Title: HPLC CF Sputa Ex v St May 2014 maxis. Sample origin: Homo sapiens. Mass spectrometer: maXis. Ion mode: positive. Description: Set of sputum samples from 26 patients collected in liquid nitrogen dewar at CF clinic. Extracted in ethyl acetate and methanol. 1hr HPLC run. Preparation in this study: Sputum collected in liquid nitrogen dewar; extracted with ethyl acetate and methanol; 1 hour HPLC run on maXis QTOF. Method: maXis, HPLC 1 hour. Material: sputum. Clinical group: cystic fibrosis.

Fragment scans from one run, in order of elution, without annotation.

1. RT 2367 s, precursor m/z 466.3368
123.1230 (4), 142.0220 (5), 155.0115 (11), 163.1091 (7), 172.1118 (5), 256.0431 (8), 294.3152 (100), 295.3179 (24), 296.3216 (6), 312.3302 (30), 313.3301 (8), 333.2642 (5), 337.1632 (5), 392.3398 (6), 450.3445 (4), 462.3627 (5), 463.2974 (29), 464.3055 (12)

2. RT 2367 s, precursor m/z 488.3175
120.9694 (13), 145.9958 (17), 158.9641 (15), 165.0907 (10), 176.9927 (100), 177.0245 (12), 194.9983 (13), 226.9525 (11), 235.0636 (9), 347.2970 (12), 367.3165 (22), 429.2721 (16), 445.2696 (60), 446.2761 (35), 447.2881 (67), 448.2972 (20), 485.2530 (10), 485.3480 (10)

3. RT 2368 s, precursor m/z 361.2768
129.0739 (19), 134.0357 (23), 135.0990 (19), 143.0902 (29), 158.9648 (100), 164.9733 (20), 186.0673 (18), 191.1052 (19), 240.1611 (20), 250.2547 (19), 251.1016 (18), 291.1522 (20), 291.1862 (19), 301.1836 (22), 303.2140 (20), 340.3582 (20), 345.1991 (20), 359.2603 (24)

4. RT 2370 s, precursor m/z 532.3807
128.9513 (14), 146.9855 (14), 158.9686 (29), 193.0786 (16), 226.9583 (26), 247.0943 (13), 247.1630 (15), 443.3481 (11), 471.2760 (13), 472.3944 (10), 473.3017 (100), 474.3039 (28), 475.2991 (19), 528.3638 (14), 529.3804 (11), 529.4565 (31), 530.3405 (12), 530.4714 (12)

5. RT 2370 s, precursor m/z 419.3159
130.1599 (24), 139.0755 (23), 146.9841 (22), 173.0589 (22), 183.0556 (21), 250.1417 (21), 263.1661 (31), 273.1851 (24), 291.1660 (34), 306.1993 (24), 306.2341 (26), 311.1459 (22), 329.2547 (30), 352.1425 (28), 401.3082 (34), 417.2674 (64), 417.2940 (33), 419.3137 (100)

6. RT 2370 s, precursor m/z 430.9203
120.9179 (13), 147.1577 (19), 158.9640 (100), 180.9979 (23), 202.1060 (17), 224.1069 (14), 226.9545 (35), 244.1214 (14), 257.1113 (14), 262.1092 (23), 281.0663 (13), 345.2780 (16), 367.2792 (16), 374.1859 (14), 375.2058 (16), 375.2433 (17), 429.1542 (15), 429.3166 (75)

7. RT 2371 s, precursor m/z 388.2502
126.0727 (28), 131.1712 (30), 134.0962 (29), 148.1117 (69), 149.0974 (57), 167.1059 (70), 176.1085 (93), 176.1406 (33), 177.1090 (38), 180.0706 (29), 189.0901 (29), 216.0966 (50), 219.1838 (28), 276.1257 (100), 320.2569 (29), 331.1818 (46), 341.2016 (30), 385.2960 (87)

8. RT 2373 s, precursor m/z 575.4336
333.1676 (10), 351.1797 (17), 352.1744 (6), 404.2030 (6), 449.2407 (14), 451.2606 (6), 463.3009 (64), 464.3082 (18), 465.2982 (8), 510.3038 (9), 511.3845 (6), 513.3409 (6), 571.4885 (11), 572.3912 (7), 573.3522 (8), 573.4338 (7), 573.4794 (10), 575.4268 (100)

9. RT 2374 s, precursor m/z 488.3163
122.0971 (20), 133.1005 (18), 145.9993 (21), 176.9951 (72), 195.0054 (20), 253.1066 (18), 277.1809 (23), 366.3007 (23), 367.3197 (24), 375.3126 (22), 427.2650 (40), 427.3232 (27), 429.2744 (27), 445.2666 (100), 446.2690 (37), 447.2858 (46), 448.2922 (20), 485.3156 (26)

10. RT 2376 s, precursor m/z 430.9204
137.1129 (15), 137.1292 (13), 150.8667 (15), 153.0876 (13), 158.9650 (100), 164.9828 (18), 179.0028 (13), 191.0782 (15), 195.1094 (16), 195.1400 (14), 223.1023 (13), 226.9495 (22), 226.9563 (19), 297.2312 (14), 345.2739 (16), 361.2560 (14), 373.2908 (15), 429.3188 (90)

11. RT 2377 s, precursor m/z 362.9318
124.0783 (4), 158.9652 (32), 166.0917 (4), 194.1157 (5), 212.1322 (6), 226.9505 (9), 249.1882 (5), 277.1370 (5), 297.2396 (5), 303.2287 (4), 359.1906 (8), 359.2133 (6), 359.2547 (20), 360.2117 (8), 360.2650 (8), 361.2256 (16), 361.2724 (100), 361.3451 (5)

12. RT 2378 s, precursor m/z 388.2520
121.1019 (27), 134.0988 (22), 135.0975 (16), 148.1123 (68), 149.0196 (12), 149.0964 (36), 150.0988 (20), 167.1075 (33), 168.1106 (14), 176.1081 (99), 177.1121 (22), 194.1184 (45), 216.0991 (46), 276.1226 (100), 277.1266 (13), 385.2966 (16), 386.3071 (11), 388.2464 (66)

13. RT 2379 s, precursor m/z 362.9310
158.9638 (43), 159.9705 (6), 160.9730 (7), 167.1027 (6), 176.1089 (10), 184.0695 (9), 212.1318 (17), 226.9511 (18), 233.0896 (6), 264.2655 (7), 297.1715 (6), 305.1752 (7), 319.1233 (6), 359.2127 (22), 359.2556 (28), 360.2615 (13), 361.2723 (100), 361.3210 (11)

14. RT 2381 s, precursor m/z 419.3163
142.0623 (56), 149.0211 (43), 173.0563 (46), 208.1419 (48), 235.1291 (61), 249.1959 (42), 250.1480 (100), 251.1510 (45), 293.1341 (49), 303.1402 (42), 321.1432 (59), 321.2009 (59), 335.2057 (49), 347.2401 (42), 361.2747 (61), 401.3073 (71), 417.2493 (58), 417.2986 (87)

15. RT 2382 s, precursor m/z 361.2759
121.0994 (64), 149.0937 (49), 151.1206 (49), 158.9669 (100), 166.1273 (48), 176.1039 (48), 181.0193 (54), 184.0699 (48), 194.1188 (48), 221.1549 (49), 226.9514 (49), 231.1053 (49), 233.0773 (70), 255.1637 (51), 293.2325 (66), 305.1702 (66), 358.2093 (56), 361.2806 (79)

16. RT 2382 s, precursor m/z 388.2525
121.1028 (17), 125.0585 (9), 131.0896 (9), 134.0969 (17), 148.1140 (58), 149.0968 (33), 167.1074 (23), 168.1094 (9), 176.1079 (100), 177.1116 (15), 194.1178 (33), 195.1233 (8), 216.1026 (21), 276.1218 (85), 277.1254 (12), 328.2243 (14), 329.2214 (9), 385.2935 (18)

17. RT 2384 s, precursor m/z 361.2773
118.9407 (50), 144.0888 (38), 148.1169 (38), 157.1030 (48), 158.9658 (100), 171.1677 (38), 179.1022 (37), 194.1188 (46), 210.2195 (39), 212.1309 (38), 214.0336 (38), 223.2000 (47), 243.1344 (38), 251.0892 (53), 301.1093 (40), 316.2206 (38), 343.2663 (43), 345.1713 (47)

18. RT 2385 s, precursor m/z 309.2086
118.9710 (45), 119.0795 (45), 121.0163 (100), 151.1105 (47), 158.1198 (47), 158.9761 (54), 159.1215 (56), 178.9838 (49), 179.0610 (44), 189.0876 (44), 196.0600 (50), 227.0305 (43), 240.1424 (57), 243.0662 (46), 288.2351 (55), 289.0831 (41), 305.0833 (43), 305.1677 (49)

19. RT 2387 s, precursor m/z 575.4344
167.9800 (21), 181.0487 (8), 193.0857 (8), 275.1572 (8), 277.1416 (11), 351.1793 (29), 449.2635 (10), 463.3044 (100), 464.3061 (45), 467.2515 (9), 510.3011 (11), 511.2961 (10), 512.3046 (10), 528.3395 (10), 571.3962 (11), 571.5062 (13), 573.3355 (12), 573.4205 (18)

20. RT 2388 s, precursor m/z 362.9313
148.1125 (12), 158.9632 (42), 159.9676 (9), 172.1133 (8), 176.1090 (9), 194.1190 (25), 212.1304 (13), 226.9525 (28), 235.1326 (12), 237.1057 (11), 251.1270 (7), 253.1002 (7), 301.1367 (10), 359.2551 (33), 360.2225 (10), 360.2615 (10), 361.2140 (27), 361.2713 (100)

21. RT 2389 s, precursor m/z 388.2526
121.1010 (30), 122.1004 (9), 131.0873 (11), 133.0927 (10), 134.0967 (21), 148.1130 (80), 149.0973 (41), 166.1236 (9), 167.1070 (32), 176.1074 (100), 177.1091 (15), 194.1179 (53), 195.1193 (9), 216.1004 (31), 276.1213 (92), 277.1280 (13), 385.2895 (16), 388.2478 (49)

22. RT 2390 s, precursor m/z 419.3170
123.0767 (16), 155.0711 (18), 163.1108 (16), 173.1321 (15), 180.0548 (14), 181.1216 (25), 208.1347 (18), 250.1459 (100), 283.7091 (14), 293.1321 (19), 310.1609 (23), 361.2345 (15), 362.2775 (21), 392.3321 (14), 401.2992 (17), 401.3394 (15), 417.2969 (26), 419.3154 (38)

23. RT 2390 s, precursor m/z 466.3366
172.1107 (9), 174.1356 (10), 229.0302 (15), 247.0421 (14), 256.0400 (100), 257.0420 (8), 258.0404 (12), 274.0523 (30), 275.0530 (9), 275.1670 (11), 276.0499 (9), 294.3146 (76), 294.3512 (9), 295.3159 (16), 312.3251 (33), 316.0630 (11), 463.3040 (34), 464.3089 (14)

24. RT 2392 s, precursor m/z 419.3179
134.0633 (28), 135.0898 (28), 146.9899 (35), 158.9258 (25), 167.1009 (32), 193.0823 (35), 194.0786 (31), 209.1162 (31), 222.1500 (27), 250.1439 (100), 268.1523 (32), 293.1382 (26), 355.2818 (30), 361.1202 (26), 417.2311 (31), 417.2869 (56), 417.3743 (28), 419.3240 (53)

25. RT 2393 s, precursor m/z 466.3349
153.0897 (11), 202.1245 (14), 205.0872 (9), 229.0304 (18), 256.0400 (100), 257.0406 (10), 258.0399 (41), 274.0510 (29), 275.0533 (9), 293.1677 (9), 294.3155 (67), 295.3210 (32), 312.3270 (19), 313.3318 (20), 392.2894 (16), 463.3011 (44), 464.2670 (12), 464.3090 (16)

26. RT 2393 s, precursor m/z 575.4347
226.9477 (5), 277.1413 (5), 293.1441 (6), 305.1410 (5), 333.1627 (7), 351.1801 (14), 352.1805 (5), 463.3028 (100), 464.3115 (26), 465.3072 (5), 510.2982 (10), 511.3098 (6), 514.3270 (5), 515.4512 (6), 571.3952 (5), 571.4948 (6), 573.3690 (6), 573.4733 (6)

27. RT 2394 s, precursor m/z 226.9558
148.9797 (33), 158.9622 (100), 164.9976 (37), 172.9870 (31), 174.9264 (34), 174.9869 (36), 177.0049 (41), 184.1063 (44), 186.9986 (40), 196.1131 (43), 200.1490 (43), 205.0310 (38), 206.0230 (43), 208.0228 (41), 211.1270 (43), 223.0931 (38), 223.2089 (43), 225.1142 (50)

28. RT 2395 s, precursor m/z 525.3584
193.0620 (14), 195.0286 (14), 213.1879 (14), 222.0845 (15), 256.0452 (17), 388.2475 (72), 389.2585 (14), 431.3130 (16), 463.2230 (17), 481.2408 (18), 521.3426 (37), 522.3099 (24), 522.3459 (35), 522.4166 (14), 522.5876 (25), 523.2523 (100), 523.3365 (20), 523.6006 (19)

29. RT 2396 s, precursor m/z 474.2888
165.0908 (13), 172.1169 (23), 174.1308 (18), 175.1123 (33), 176.1145 (14), 193.1245 (16), 202.1251 (100), 203.1263 (28), 220.1334 (24), 238.1452 (74), 258.0427 (29), 302.1381 (32), 354.2442 (14), 362.1563 (49), 414.2661 (41), 415.2762 (13), 471.3208 (17), 474.2835 (67)

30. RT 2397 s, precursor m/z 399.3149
122.0972 (13), 123.1166 (10), 125.0902 (10), 153.1268 (9), 161.1371 (10), 181.0034 (11), 181.0783 (9), 203.1080 (9), 235.2317 (11), 238.1991 (12), 255.1575 (11), 262.1190 (10), 286.1169 (10), 299.2010 (10), 309.2130 (10), 310.3820 (9), 311.2917 (12), 399.3094 (100)

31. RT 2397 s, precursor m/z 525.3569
157.1039 (14), 195.1398 (13), 226.9501 (18), 249.1836 (12), 256.0381 (14), 385.1830 (14), 386.2789 (14), 388.2602 (42), 406.2404 (16), 508.5198 (12), 521.2974 (18), 521.3434 (16), 522.3456 (25), 522.5892 (16), 523.2586 (99), 523.3082 (24), 523.3857 (22), 525.3542 (100)

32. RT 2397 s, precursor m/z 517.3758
120.9711 (6), 176.9910 (20), 282.0631 (12), 342.0742 (9), 389.2523 (6), 389.3136 (6), 455.2023 (6), 456.3952 (7), 457.3346 (7), 459.3422 (10), 471.2795 (8), 471.3475 (7), 514.3627 (6), 515.3607 (9), 515.3984 (7), 515.4283 (7), 515.4412 (10), 517.3746 (100)

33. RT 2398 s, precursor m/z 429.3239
158.9654 (11), 169.0849 (3), 179.0980 (2), 181.0833 (2), 226.9518 (5), 261.1312 (2), 265.0789 (2), 288.1606 (2), 291.2641 (2), 295.7949 (3), 311.2929 (4), 319.3643 (2), 373.2310 (2), 374.3315 (2), 380.8846 (2), 385.2122 (2), 410.6701 (2), 429.3180 (100)

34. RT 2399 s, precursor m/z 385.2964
117.0549 (6), 121.0987 (6), 134.0968 (9), 140.1137 (5), 148.1127 (20), 149.0985 (15), 151.1155 (5), 166.1237 (6), 167.1069 (12), 176.1086 (23), 194.1173 (9), 230.0270 (8), 232.0219 (7), 240.8761 (6), 250.0376 (7), 276.1207 (24), 328.2240 (10), 385.2930 (100)

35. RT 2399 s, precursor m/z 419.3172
149.0887 (27), 163.1132 (40), 193.0871 (43), 235.1337 (40), 244.1211 (28), 250.1449 (100), 251.1443 (30), 277.1786 (33), 293.1340 (27), 307.1871 (38), 310.1591 (38), 329.1641 (26), 335.2221 (32), 349.1902 (34), 361.1600 (32), 361.2826 (41), 417.2592 (50), 417.2953 (52)

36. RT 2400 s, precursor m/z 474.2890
119.0499 (12), 121.0647 (15), 147.1163 (35), 159.1174 (16), 172.1190 (49), 174.1299 (26), 175.1118 (32), 193.1256 (20), 202.1244 (100), 203.1269 (25), 220.1344 (31), 238.1453 (83), 242.1142 (14), 302.1369 (57), 354.2414 (14), 362.1578 (75), 414.2609 (42), 474.2825 (55)

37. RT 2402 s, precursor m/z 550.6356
156.9993 (3), 178.1072 (4), 181.0526 (11), 189.1725 (5), 207.1343 (4), 251.1281 (5), 279.1762 (4), 293.1390 (4), 298.3491 (6), 417.3071 (5), 419.2890 (6), 481.2539 (4), 547.3355 (7), 547.3742 (8), 548.3232 (6), 548.3562 (4), 548.4352 (4), 550.6290 (100)

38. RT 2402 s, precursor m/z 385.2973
134.0932 (2), 135.0996 (3), 138.8345 (2), 147.1124 (2), 148.0327 (2), 166.0610 (2), 203.0102 (3), 205.0088 (5), 225.0761 (2), 234.0323 (2), 248.0338 (4), 250.0390 (5), 251.1436 (4), 276.1200 (3), 276.1422 (2), 374.0992 (2), 383.0432 (2), 385.2952 (100)

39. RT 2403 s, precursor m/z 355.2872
125.0039 (42), 140.0672 (15), 149.0287 (14), 163.1479 (14), 165.0890 (14), 166.0612 (16), 184.0776 (100), 185.0713 (14), 205.8495 (16), 237.1511 (18), 264.2720 (23), 290.2279 (16), 293.1416 (14), 296.2033 (17), 313.1987 (14), 316.1439 (16), 326.1710 (15), 355.2853 (53)

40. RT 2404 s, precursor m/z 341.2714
124.9994 (55), 125.0461 (52), 151.9729 (48), 161.9943 (43), 163.0768 (73), 164.9944 (46), 167.1134 (54), 170.1007 (49), 172.9941 (44), 184.0800 (100), 184.1015 (56), 218.1968 (46), 264.2617 (54), 270.2427 (61), 302.2120 (52), 326.1794 (99), 337.1865 (57), 337.2742 (62)

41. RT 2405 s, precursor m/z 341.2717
80.9175 (16), 121.1348 (15), 143.0980 (19), 149.1282 (18), 155.0698 (17), 163.0818 (18), 175.9937 (15), 176.0148 (16), 184.0780 (26), 185.0794 (16), 199.0091 (17), 222.1503 (16), 229.1063 (15), 236.2520 (18), 255.1582 (17), 264.2854 (19), 316.9115 (20), 341.2686 (100)

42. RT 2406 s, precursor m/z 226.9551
116.0979 (41), 121.1020 (34), 126.0889 (39), 130.1626 (100), 137.0965 (37), 145.0479 (31), 158.8162 (34), 158.9716 (46), 159.0042 (38), 160.0816 (37), 174.9927 (34), 186.1169 (36), 209.1146 (48), 210.1232 (43), 211.1248 (88), 215.0420 (69), 225.1149 (39), 225.1358 (34)

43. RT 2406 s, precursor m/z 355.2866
120.0866 (24), 121.0801 (22), 121.1042 (20), 125.0012 (25), 135.1227 (24), 146.1276 (24), 149.0723 (24), 167.1057 (20), 178.9904 (34), 184.0723 (51), 188.1297 (21), 216.9414 (22), 223.1056 (25), 264.2732 (26), 266.1462 (19), 294.1672 (20), 353.2563 (22), 355.2828 (100)

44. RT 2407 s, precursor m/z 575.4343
158.9659 (9), 193.0847 (6), 233.0826 (8), 277.1779 (7), 293.1722 (8), 297.2470 (7), 333.1720 (12), 351.1774 (36), 401.2053 (8), 463.3051 (100), 464.3077 (41), 510.3027 (14), 517.3624 (9), 571.3884 (9), 571.5036 (8), 572.4976 (7), 573.3600 (11), 573.4930 (7)

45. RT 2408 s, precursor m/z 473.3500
147.1146 (7), 172.1158 (13), 173.1182 (5), 174.1303 (8), 202.1236 (21), 217.1054 (7), 238.1426 (6), 239.1474 (9), 271.2077 (5), 302.1399 (13), 361.2418 (6), 362.1668 (11), 387.3232 (10), 414.2660 (7), 471.2753 (9), 471.3010 (7), 471.3748 (14), 473.3449 (100)

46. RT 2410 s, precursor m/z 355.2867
123.0481 (65), 124.9982 (56), 175.0027 (71), 178.9851 (75), 179.9935 (70), 184.0719 (100), 184.1054 (63), 187.1050 (58), 238.1407 (55), 249.1803 (68), 256.2703 (68), 264.2619 (96), 279.0796 (58), 291.2135 (69), 293.2040 (64), 313.1998 (56), 331.1769 (64), 353.2554 (61)

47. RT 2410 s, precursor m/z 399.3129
121.0644 (5), 121.1060 (5), 137.1364 (5), 177.1532 (6), 179.1089 (5), 207.1032 (6), 254.0596 (5), 263.1669 (7), 331.2023 (5), 345.2434 (10), 351.2549 (10), 372.3802 (5), 379.3136 (6), 380.3226 (5), 395.2087 (12), 396.4537 (8), 397.3326 (6), 399.3095 (100)

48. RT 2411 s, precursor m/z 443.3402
123.0966 (65), 137.0661 (57), 166.1683 (57), 193.0951 (56), 200.9994 (67), 213.0689 (71), 247.1453 (61), 248.0382 (100), 251.1301 (76), 267.1909 (72), 291.1796 (58), 317.1583 (61), 322.2557 (59), 361.2603 (68), 375.2433 (59), 377.2963 (62), 383.1586 (58), 399.2355 (91)

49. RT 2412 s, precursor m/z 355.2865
104.9544 (27), 124.9986 (26), 131.1095 (26), 149.0471 (28), 150.1293 (25), 163.1519 (24), 167.1484 (28), 180.9912 (24), 184.0730 (99), 188.9869 (33), 211.1078 (24), 224.1003 (28), 239.1413 (24), 264.2700 (39), 265.2720 (45), 295.1791 (30), 351.2013 (24), 355.2841 (100)

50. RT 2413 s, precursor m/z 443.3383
165.0557 (3), 179.0791 (3), 189.0105 (3), 200.2411 (3), 211.1338 (3), 217.0924 (3), 226.0482 (3), 230.0286 (4), 248.0315 (6), 295.3055 (3), 333.1147 (3), 353.1981 (3), 360.3339 (3), 390.2582 (3), 440.2607 (3), 441.2885 (6), 441.3304 (6), 443.3347 (100)

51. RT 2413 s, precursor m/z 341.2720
151.0959 (16), 158.0996 (16), 162.0721 (14), 163.0202 (15), 209.0792 (16), 209.1105 (15), 220.1091 (16), 236.2295 (19), 241.0427 (14), 253.1378 (14), 275.1569 (14), 282.2839 (14), 295.1353 (15), 296.2944 (15), 303.1654 (19), 327.2369 (19), 337.2251 (15), 341.2685 (100)

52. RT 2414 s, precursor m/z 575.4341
205.0819 (6), 211.0937 (5), 233.0840 (10), 251.0932 (6), 297.2422 (9), 305.2011 (5), 351.1773 (23), 352.1827 (8), 463.3045 (100), 463.3947 (5), 464.3052 (21), 465.3128 (8), 519.3056 (7), 571.4935 (6), 572.3694 (5), 572.4877 (6), 573.4092 (10), 573.4815 (6)

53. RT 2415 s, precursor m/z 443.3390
165.0627 (3), 177.0962 (3), 188.9930 (3), 193.0866 (3), 230.0244 (3), 232.0266 (4), 248.0321 (8), 249.0576 (3), 250.0318 (4), 259.1396 (3), 315.2839 (3), 327.1038 (3), 352.2241 (3), 365.3569 (3), 375.2366 (3), 387.3041 (6), 441.2871 (5), 443.3359 (100)

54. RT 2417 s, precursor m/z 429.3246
122.1058 (3), 133.0636 (3), 149.0183 (3), 158.9651 (6), 207.1373 (3), 226.9534 (4), 303.2006 (3), 307.1810 (3), 313.2361 (3), 314.2574 (3), 321.1250 (3), 359.2824 (3), 371.3025 (3), 377.2380 (4), 413.2734 (3), 426.2982 (4), 427.2724 (6), 429.3193 (100)

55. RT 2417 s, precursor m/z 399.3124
137.1102 (5), 149.1421 (5), 181.0914 (4), 185.0786 (4), 189.1585 (5), 198.0865 (5), 201.0161 (4), 210.0003 (4), 235.1337 (5), 254.0801 (4), 273.1684 (4), 279.0561 (5), 280.3031 (4), 295.1900 (4), 317.2486 (5), 345.2065 (4), 379.3171 (6), 399.3073 (100)

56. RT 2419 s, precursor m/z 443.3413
123.0389 (73), 163.1508 (80), 193.0918 (80), 205.1085 (79), 209.1226 (77), 221.0309 (92), 237.1377 (99), 262.0376 (77), 277.1887 (89), 332.1465 (82), 336.2191 (75), 360.2925 (83), 375.2845 (89), 377.2836 (90), 387.2559 (75), 387.2853 (75), 389.3044 (100), 404.3915 (80)

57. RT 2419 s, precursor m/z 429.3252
109.9421 (18), 110.8990 (19), 149.0508 (24), 158.0144 (18), 158.9627 (100), 163.1088 (17), 177.0943 (16), 179.0073 (15), 187.1420 (15), 196.9683 (15), 205.0816 (15), 311.2924 (15), 317.2091 (17), 320.1923 (20), 365.2043 (17), 426.2433 (19), 427.2817 (19), 427.3442 (18)

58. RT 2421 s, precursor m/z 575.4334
177.0880 (12), 235.1244 (8), 251.0886 (11), 261.1459 (9), 269.1092 (8), 297.2416 (7), 335.2123 (9), 351.1770 (29), 352.1815 (9), 463.3026 (100), 464.3084 (41), 485.3966 (8), 517.3245 (8), 519.2957 (7), 571.5091 (14), 572.4727 (9), 573.3651 (8), 573.4826 (8)

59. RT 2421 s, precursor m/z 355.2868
123.0611 (23), 123.1384 (28), 125.0006 (48), 126.0012 (24), 135.1196 (60), 173.0848 (32), 178.9942 (27), 179.1592 (28), 180.9869 (60), 181.0859 (28), 184.0702 (100), 188.9790 (68), 219.2102 (27), 264.2777 (48), 301.1813 (42), 302.1829 (25), 337.1703 (24), 353.1500 (24)

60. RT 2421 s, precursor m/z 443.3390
122.1048 (3), 171.9878 (3), 195.1282 (3), 235.0939 (3), 259.1440 (3), 263.1205 (4), 266.1060 (3), 275.1238 (3), 281.1825 (3), 287.1261 (3), 305.2566 (3), 331.1690 (3), 331.8389 (3), 387.2864 (5), 403.3109 (3), 440.3394 (3), 441.3526 (3), 443.3330 (100)
